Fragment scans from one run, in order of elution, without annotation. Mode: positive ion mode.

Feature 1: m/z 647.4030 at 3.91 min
**above 40% of base peak** 215.1272
**10-40%** 133.0868 216.1290 259.1534 303.1782 611.3640 629.3729 647.4011
**below 10%** 89.0593 125.0949 171.1014 177.1076 197.1196 630.3819

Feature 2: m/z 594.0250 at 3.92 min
**above 40% of base peak** 89.0588 133.0846 177.1123
**10-40%** 87.0424 102.0686 124.0805 166.0871 168.1077 199.1255 210.1152 221.1345 276.1556 485.2965 591.3129

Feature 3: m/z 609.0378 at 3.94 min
**above 40% of base peak** 89.0590 133.0856 180.1030 303.1711
**10-40%** 80.0557 102.0691 124.0791 144.0772 155.0990 177.1141 221.1409 304.1715 484.2446 607.3438

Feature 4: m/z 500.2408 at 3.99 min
**above 40% of base peak** 133.0879 345.1489
**10-40%** 80.0561 89.0601 138.0932 155.0983 162.1141 177.1117 199.1319 221.1323 243.1600 363.1584
**below 10%** 168.0695 303.1368

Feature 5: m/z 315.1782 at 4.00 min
**above 40% of base peak** 229.1334 315.1762
**10-40%** 118.8524 121.1000 157.0304 198.0793 210.1301 227.1215 256.1351 257.1248 271.1441 290.1510
**below 10%** 188.0997 244.8621

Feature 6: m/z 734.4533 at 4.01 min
**above 40% of base peak** 215.1276 734.4625
**10-40%** 89.0609 133.0834 220.1343 221.1406 303.1769 347.1982 637.0758 717.4088
**below 10%** 233.0789 292.9069 303.1244 479.2907

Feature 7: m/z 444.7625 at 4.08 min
**above 40% of base peak** 97.1024 117.0908 133.0908 175.1231 177.1146 197.1142 232.1280 237.1485 291.2098 377.7187 421.2003 424.1805 427.2379 436.2422

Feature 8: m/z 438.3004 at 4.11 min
**above 40% of base peak** 438.3017
**below 10%** 172.1098 197.1004 208.0166 288.0009 299.1464 306.9233 317.0582 361.2644 383.2105 393.8310 395.2617 423.3115 427.2515

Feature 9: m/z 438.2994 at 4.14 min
**above 40% of base peak** 438.2991
**below 10%** 95.0765 154.9417 157.0970 202.1490 203.1725 213.1582 214.1579 317.1742 322.1832 322.2166 397.1764 400.1729 420.2887

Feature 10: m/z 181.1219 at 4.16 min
**above 40% of base peak** 181.1239
**10-40%** 163.1131
**below 10%** 74.9406 81.0706 119.0886 125.0561 128.9523 159.9735

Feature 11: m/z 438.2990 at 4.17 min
**above 40% of base peak** 438.3006
**below 10%** 95.0553 133.0629 143.0949 173.1328 188.1049 200.0402 253.9920 255.1526 359.1832 395.2607 415.6558 420.2951 426.7161

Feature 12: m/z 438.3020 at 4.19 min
**above 40% of base peak** 438.3002
**below 10%** 97.0689 125.9871 135.1182 143.1044 159.1081 257.1981 296.2037 322.2158 340.7299 361.0412 377.3217 395.2511 420.2945

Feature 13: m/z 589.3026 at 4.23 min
**above 40% of base peak** 464.2166 465.2303
**10-40%** 133.0988 136.9225 299.1371 333.1835 346.1925 348.1993 392.2023 393.2055 405.2051 421.2364 447.2161 466.2404

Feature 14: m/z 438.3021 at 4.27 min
**above 40% of base peak** 438.3020
**below 10%** 123.0859 158.0970 159.1107 175.0791 175.1125 214.1711 283.1934 296.2103 322.2172 364.2612 365.2891 377.1565 420.3004

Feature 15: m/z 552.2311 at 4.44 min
**above 40% of base peak** 395.2270 529.2162
**10-40%** 396.2309 413.2399 414.2478 431.2379 433.2516 493.1914 494.1903 511.2031 512.2061 530.2182 531.2030 547.2288

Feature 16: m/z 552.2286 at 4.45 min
**above 40% of base peak** 395.2276 413.2349 529.2155
**10-40%** 225.1513 229.1256 414.2403 493.1897 511.2055 512.2036 530.2191 531.2127
**below 10%** 133.1053 301.1485 494.2021

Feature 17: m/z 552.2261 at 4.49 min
**above 40% of base peak** 413.2374 529.2141
**10-40%** 133.0818 395.2236 396.2372 414.2400 431.2502 493.1937 511.2061 512.2060 530.2271 531.2023 547.2217
**below 10%** 119.0888

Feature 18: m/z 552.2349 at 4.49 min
**above 40% of base peak** 413.2331 529.2158
**10-40%** 395.2267 414.2417 431.2502 493.1957 494.1853 511.2054 512.2020 530.2110 531.2070 547.2267
**below 10%** 124.0806 357.2760

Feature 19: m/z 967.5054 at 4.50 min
**above 40% of base peak** 397.2711
**10-40%** 358.2842 398.2733
**below 10%** 357.2762 392.3171 393.3185 399.2792 415.2818 495.2365 869.5073

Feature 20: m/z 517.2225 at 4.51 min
**above 40% of base peak** 142.9382 517.2186
**10-40%** 162.1093 299.1873 514.2866
**below 10%** 186.1322 243.2243 261.1524 397.2745 483.0991 503.3359 515.0403 515.2065 515.2739

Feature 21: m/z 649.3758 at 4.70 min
**above 40% of base peak** 649.3745
**10-40%** 89.0593 95.0859 133.0844 173.8353 430.9992 485.2770 647.3605
**below 10%** 170.0188 188.1018 223.1028 349.0120 543.2919 616.6329

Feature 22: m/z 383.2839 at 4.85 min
**above 40% of base peak** 171.1383
**10-40%** 172.1419 365.2534

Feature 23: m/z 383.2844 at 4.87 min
**above 40% of base peak** 171.1373
**10-40%** 172.1431 365.2542

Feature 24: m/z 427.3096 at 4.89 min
**above 40% of base peak** 171.1376
**10-40%** 172.1423 409.2789

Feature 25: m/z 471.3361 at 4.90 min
**above 40% of base peak** 171.1378
**10-40%** 172.1415 453.3059
**below 10%** 454.3095

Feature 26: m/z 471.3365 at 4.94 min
**above 40% of base peak** 171.1378
**10-40%** 172.1418 453.3068
**below 10%** 133.0840 454.3098 471.3360

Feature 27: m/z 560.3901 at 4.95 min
**above 40% of base peak** 171.1382
**10-40%** 172.1415 541.3582 558.3851
**below 10%** 89.0600 133.0856 542.3595

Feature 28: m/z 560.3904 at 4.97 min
**above 40% of base peak** 171.1379
**10-40%** 172.1414 541.3575 558.3849
**below 10%** 89.0594 133.0855 542.3604

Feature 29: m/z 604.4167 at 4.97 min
**above 40% of base peak** 171.1377 602.4103
**10-40%** 585.3841
**below 10%** 89.0594 133.0855 172.1408 586.3900 604.4191

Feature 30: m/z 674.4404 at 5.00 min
**above 40% of base peak** 171.1376
**10-40%** 172.1419
**below 10%** 89.0597 133.0861 177.1126 303.2152 674.4399

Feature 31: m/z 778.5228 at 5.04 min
**above 40% of base peak** 171.1378 778.5167
**below 10%** 89.0596 133.0871 172.1432 177.1123 391.2811 761.4901

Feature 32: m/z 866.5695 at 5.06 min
**above 40% of base peak** 171.1384 866.5737
**10-40%** 133.0839 172.1406
**below 10%** 89.0601 117.0877 131.0713 175.0786 222.1465 324.2604 391.2807 481.0281 849.5511 863.4832

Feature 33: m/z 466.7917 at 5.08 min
**above 40% of base peak** 171.1370
**10-40%** 89.0602
**below 10%** 133.0825 172.1417 254.1398 302.2061 326.2151 373.1293 404.2661 407.2050 415.3535 459.2927 464.2884 465.2402

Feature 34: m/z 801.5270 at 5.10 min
**above 40% of base peak** 411.2504
**10-40%** 412.2543 413.2639
**below 10%** 414.2701 799.5080

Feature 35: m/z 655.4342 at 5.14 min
**above 40% of base peak** 371.2579 389.2673
**10-40%** 98.9849 325.2541 326.2557 353.2460 372.2593 390.2723 655.4341
**below 10%** 147.1162 199.1478 335.2419 354.2471 373.2626

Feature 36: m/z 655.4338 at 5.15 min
**above 40% of base peak** 325.2508 371.2585 389.2704
**10-40%** 98.9847 326.2571 353.2449 372.2584 390.2732 655.4388
**below 10%** 145.1008 199.1499 307.2415 335.2338 354.2481

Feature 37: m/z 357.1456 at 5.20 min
**above 40% of base peak** 357.1465
**10-40%** 81.0691 161.1327 177.0894 188.0392 299.2878 314.1869 315.1813 332.1991 333.1960
**below 10%** 98.1101 105.0666 145.0981 295.2312

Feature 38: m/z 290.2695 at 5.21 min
**above 40% of base peak** 290.2707
**10-40%** 122.0829 242.2469
**below 10%** 86.0613 88.0741 178.0963 185.1474 196.7668 227.1955 235.1118 243.2538 254.8503 265.1625 288.2537

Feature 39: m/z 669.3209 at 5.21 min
**above 40% of base peak** 357.1449
**10-40%** 358.1462 666.3911
**below 10%** 81.0729 135.1151 254.1501 304.6768 346.6900 355.2637 359.1443 508.3344 589.3572 645.3970 669.3110

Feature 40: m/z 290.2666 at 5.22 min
**above 40% of base peak** 290.2677
**10-40%** 242.2473
**below 10%** 88.0753 104.0728 122.0846 124.0371 127.1457 228.2245 237.0978 243.2453 256.9403 257.1317 272.2588 288.2488

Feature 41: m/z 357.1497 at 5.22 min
**above 40% of base peak** 357.1463
**10-40%** 332.1919 333.1904 355.2555
**below 10%** 137.1294 139.1427 165.0706 191.0236 242.1726 267.1613 297.1459 339.2513 353.1787 355.1287

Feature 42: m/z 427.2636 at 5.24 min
**above 40% of base peak** 285.2443
**10-40%** 254.2480 286.2464 408.2495 424.3194 425.3224 427.2583
**below 10%** 155.0093 216.0674 229.2180 285.1998 308.2331 409.2516 425.2321

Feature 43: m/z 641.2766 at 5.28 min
**above 40% of base peak** 199.1460 639.3004 641.2805
**10-40%** 185.1539 259.1685 399.2157 521.2282 579.2791 581.2598
**below 10%** 133.0885 157.1052 159.1057 171.1111 323.2603

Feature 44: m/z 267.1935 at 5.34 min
**above 40% of base peak** 98.9831 267.1916
**below 10%** 135.1087 137.0906 138.9816 153.1343 179.1069 191.1768 225.0556 231.2080 243.0744 251.8422

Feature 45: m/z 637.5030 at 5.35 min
**above 40% of base peak** 227.2011 357.2798
**10-40%** 209.1889 228.2002 245.2129 283.1592 323.2628 358.2859 375.2852 519.2621 579.2703 613.3322 614.3627 635.3981

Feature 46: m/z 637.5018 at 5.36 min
**above 40% of base peak** 209.1883 227.1991 357.2797
**10-40%** 135.1174 228.2053 257.1909 269.2115 331.1938 355.2683 358.2850 375.2852 579.3040 595.3257 635.3805

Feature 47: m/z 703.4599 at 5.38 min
**above 40% of base peak** 355.2639 357.2755 373.2734
**10-40%** 247.1737 337.2527 356.2671 371.1611 374.2758
**below 10%** 269.2076 281.1904 339.2739 357.1452 375.2845 700.3423

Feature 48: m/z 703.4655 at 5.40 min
**above 40% of base peak** 355.2608 373.2731
**10-40%** 247.1641 269.2122 337.2546 338.2587 357.1462 357.2706 371.1612 374.2807
**below 10%** 267.2109 319.2399 405.1579 700.4723

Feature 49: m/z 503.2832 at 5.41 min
**above 40% of base peak** 503.2810
**10-40%** 95.0874
**below 10%** 86.0938 129.0775 151.1151 201.1299 354.1897 441.1872 451.8133 455.7787 457.3708 458.1672 500.2977 501.3180

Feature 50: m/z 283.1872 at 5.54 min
**above 40% of base peak** 283.1902
**10-40%** 137.0874
**below 10%** 121.0997 223.1591 239.1513

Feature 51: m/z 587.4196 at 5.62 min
**above 40% of base peak** 199.1695
**10-40%** 200.1729 569.3892 587.4201
**below 10%** 89.0600 133.0855 570.3943

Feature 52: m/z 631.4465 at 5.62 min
**above 40% of base peak** 199.1694
**10-40%** 200.1729 613.4161 631.4474
**below 10%** 89.0596 133.0857 614.4196

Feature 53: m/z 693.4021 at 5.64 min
**above 40% of base peak** 693.4028
**below 10%** 121.1053 133.0849 199.1696 200.1748 227.1947 349.1667 371.1605 463.2535 495.2399 526.2195 635.4010 636.3945 691.4547

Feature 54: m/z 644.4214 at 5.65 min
**above 40% of base peak** 199.1680 644.4257
**10-40%** 200.1720 201.1751 561.3988 627.3859
**below 10%** 133.1032 171.1369 227.1760 540.2941 562.4100 591.3708 628.4109 642.3878

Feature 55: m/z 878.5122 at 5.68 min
**above 40% of base peak** 781.5289
**10-40%** 782.5292 783.5351
**below 10%** 118.0723 151.0722 164.9214 169.0993 170.1070 177.1187 278.2155 491.1269 518.2968 798.4958 876.4540

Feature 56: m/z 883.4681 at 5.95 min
**above 40% of base peak** 883.4683
**10-40%** 763.5195 782.5342 783.5303 803.5723
**below 10%** 89.0607 133.0845 439.2292 502.3147 781.5275 784.5297 804.5751 881.4141 881.5582

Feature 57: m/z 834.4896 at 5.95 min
**above 40% of base peak** 737.5018 738.5069
**10-40%** 739.5085
**below 10%** 279.2092 719.4949 733.5420 759.5529 831.4894

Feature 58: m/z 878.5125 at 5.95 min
**above 40% of base peak** 781.5298 782.5339
**10-40%** 783.5310
**below 10%** 288.2862 763.5078 777.5807 784.5333

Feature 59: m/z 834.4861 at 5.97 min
**above 40% of base peak** 737.5040
**10-40%** 738.5078
**below 10%** 135.1131 719.4926 734.5511 739.5113

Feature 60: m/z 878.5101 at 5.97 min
**above 40% of base peak** 781.5288
**10-40%** 782.5286
**below 10%** 763.5135 783.5387 803.5849

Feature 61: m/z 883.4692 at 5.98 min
**above 40% of base peak** 883.4654
**10-40%** 782.5316 783.5400 803.5730
**below 10%** 87.0452 177.1110 501.3510 763.4672 763.5213 764.5278 781.5348 804.5667 881.4097 881.5510

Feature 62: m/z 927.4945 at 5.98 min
**above 40% of base peak** 826.5624 927.4933
**10-40%** 827.5577 925.4500
**below 10%** 133.0852 439.2289 805.4052 807.5350 808.5441 825.5513 847.5960 868.4135 923.0192 923.4600

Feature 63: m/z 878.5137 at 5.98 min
**above 40% of base peak** 781.5293 782.5323
**10-40%** 783.5421
**below 10%** 89.0591 113.1318 133.0830 763.5135 781.6401 803.5611 874.5599

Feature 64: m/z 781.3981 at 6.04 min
**above 40% of base peak** 777.4997 779.4216 781.4016
**10-40%** 145.1025 229.1434 481.2963 543.3051 603.3121 665.7352 721.3759 723.3677 763.5045 778.4951 779.3833

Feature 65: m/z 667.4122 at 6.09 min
**above 40% of base peak** 89.0610 133.0851 144.0752 665.4229 665.7598 667.4053
**10-40%** 124.0791 177.1111 221.1393 254.1438 291.2342 333.2169 407.2067 589.4332

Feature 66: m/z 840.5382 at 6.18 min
**above 40% of base peak** 840.5383
**below 10%** 133.0851 227.2004 228.2034 639.3580 836.5852 837.5029 837.5823 838.0078 838.5051 839.0103

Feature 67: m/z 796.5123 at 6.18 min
**above 40% of base peak** 796.5123
**below 10%** 89.0594 133.0851 227.2004 228.2039 595.3302 792.5621 793.4790 793.9822 794.4811 794.9828

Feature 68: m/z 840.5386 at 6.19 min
**above 40% of base peak** 840.5392
**below 10%** 227.2009 228.2034 639.3562 836.5838 837.5019 837.5972 838.0081 838.5182

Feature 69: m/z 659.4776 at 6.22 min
**above 40% of base peak** 227.2010
**10-40%** 228.2040 659.4781
**below 10%** 89.0595 133.0858 641.4479 642.4512

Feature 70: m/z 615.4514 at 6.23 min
**above 40% of base peak** 227.2008
**10-40%** 228.2043 597.4216 615.4503
**below 10%** 89.0597 133.0858 177.1117 598.4232

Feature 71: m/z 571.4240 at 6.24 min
**above 40% of base peak** 227.2009
**10-40%** 228.2042 553.3947
**below 10%** 89.0596 133.0865 554.3995 571.4252

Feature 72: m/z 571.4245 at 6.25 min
**above 40% of base peak** 227.2008
**10-40%** 228.2041 553.3942
**below 10%** 89.0597 133.0852 554.3976 571.4262

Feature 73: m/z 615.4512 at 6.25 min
**above 40% of base peak** 227.2007
**10-40%** 228.2039 597.4210 615.4510
**below 10%** 89.0591 133.0862 598.4230

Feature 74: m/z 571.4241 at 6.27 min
**above 40% of base peak** 227.2005
**10-40%** 228.2040 553.3936
**below 10%** 89.0594 133.0857 554.3978 571.4232

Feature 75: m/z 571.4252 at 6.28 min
**above 40% of base peak** 227.2007
**10-40%** 228.2041 553.3954
**below 10%** 89.0594 133.0858 554.3972 571.4234

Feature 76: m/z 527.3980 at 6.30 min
**above 40% of base peak** 227.2006
**10-40%** 228.2037 509.3693
**below 10%** 133.0862 510.3719 527.3999

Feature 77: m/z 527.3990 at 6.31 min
**above 40% of base peak** 227.2007
**10-40%** 228.2041 509.3684
**below 10%** 89.0596 133.0858 510.3723 527.3993

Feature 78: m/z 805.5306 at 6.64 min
**above 40% of base peak** 805.5291
**below 10%** 117.0728 121.1038 167.0879 227.2003 308.2632 309.2704 325.2733 509.3264 729.4088 749.4192 801.5800 802.5748 804.0177

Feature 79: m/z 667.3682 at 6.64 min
**above 40% of base peak** 325.2712 667.3665
**10-40%** 227.1999 326.2748 427.2867 547.3204 607.3502 665.3962
**below 10%** 487.2996 488.3001 605.3627 608.3544 609.3476 651.4670

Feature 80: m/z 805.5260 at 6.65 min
**above 40% of base peak** 805.5273
**below 10%** 133.0964 155.0880 240.1887 308.2672 507.2810 571.3192 689.3881 691.3736 801.5860 802.5717 803.4537 803.5064 804.0014

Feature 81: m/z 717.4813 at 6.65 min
**above 40% of base peak** 717.4756
**below 10%** 111.0774 117.0896 177.1132 184.0723 213.1602 221.1413 227.2023 325.2799 326.2769 419.2251 643.3550 713.5187 714.3750

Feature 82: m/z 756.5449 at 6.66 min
**above 40% of base peak** 325.2700 753.4045 754.4036 756.5492
**10-40%** 133.0864 307.2623 308.2614 309.2768 326.2750 513.3167 573.3389 633.3681 634.3637 693.3818

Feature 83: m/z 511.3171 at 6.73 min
**above 40% of base peak** 255.2321 511.3174
**10-40%** 227.2001 256.2362
**below 10%** 89.0588 117.0921 133.0858 155.0981 166.0877 177.1129 228.2019 377.2173 509.3105 509.3352

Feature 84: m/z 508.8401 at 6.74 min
**above 40% of base peak** 227.2007 255.2321
**10-40%** 89.0594 228.2035 256.2368
**below 10%** 133.0850 166.0894 177.1147 188.1023 211.1994 500.3261 500.8278 507.2953 508.8347

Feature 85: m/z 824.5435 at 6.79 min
**above 40% of base peak** 824.5432
**below 10%** 255.2315 256.2367 595.3289 820.5875 821.5944

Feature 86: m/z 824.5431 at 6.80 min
**above 40% of base peak** 824.5431
**below 10%** 255.2311 256.2349 257.2402 595.3279 820.5905

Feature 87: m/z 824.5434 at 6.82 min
**above 40% of base peak** 824.5439
**below 10%** 255.2319 256.2357 595.3287 820.5861

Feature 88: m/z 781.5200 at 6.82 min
**above 40% of base peak** 779.5137
**10-40%** 781.5204

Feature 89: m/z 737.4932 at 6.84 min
**above 40% of base peak** 735.4877
**10-40%** 737.4946

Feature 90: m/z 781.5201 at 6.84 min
**above 40% of base peak** 779.5131
**10-40%** 781.5202

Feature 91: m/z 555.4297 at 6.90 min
**above 40% of base peak** 255.2321
**10-40%** 256.2352 537.3992
**below 10%** 133.0854 538.4017 555.4290

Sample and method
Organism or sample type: Homo sapiens
Acquired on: maXis
Study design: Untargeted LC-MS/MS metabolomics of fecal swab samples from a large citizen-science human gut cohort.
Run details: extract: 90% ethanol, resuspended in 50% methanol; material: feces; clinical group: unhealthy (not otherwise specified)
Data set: AmericanGut3K dataset
